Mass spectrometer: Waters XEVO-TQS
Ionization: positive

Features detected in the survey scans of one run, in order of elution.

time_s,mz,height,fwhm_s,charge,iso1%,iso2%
570,235.627,1.2e7,6,-,-,-
570,233.642,1.2e7,8,-,-,-
570,233.898,1.1e7,8,-,-,-
570,233.962,1.1e7,8,-,-,-
570,236.011,9.4e6,6,-,-,-
570,236.203,9.4e6,8,-,-,-
570,233.578,8.9e6,8,-,-,-
574,178.252,4.3e6,6,-,-,-
574,113.893,3.6e6,6,-,-,-
574,177.739,2.6e6,20,-,-,-
574,194.773,2.3e6,14,-,-,-
576,178.060,3.3e6,20,-,-,-
576,178.124,3.2e6,18,-,-,-
576,198.999,2.6e6,16,-,-,-
576,149.307,2.1e6,18,-,-,-
578,139.061,3.3e6,12,-,-,-
580,199.127,2.6e6,16,-,-,-
580,139.381,1.7e6,10,-,-,-
582,88.277,2.2e6,10,-,-,-
584,757.936,2.8e6,10,-,-,-
584,148.794,2.0e6,12,-,-,-
584,158.912,1.9e6,16,-,-,-
586,294.600,3.6e6,10,-,-,-
586,224.293,2.7e6,14,-,-,-
586,759.793,1.8e6,8,-,-,-
588,787.705,2.8e6,10,-,-,-
588,129.071,2.4e6,14,-,-,-
588,158.016,2.4e6,16,-,-,-
588,280.706,1.8e6,16,-,-,-
590,198.935,2.1e6,20,-,-,-
592,138.869,2.8e6,20,-,-,-
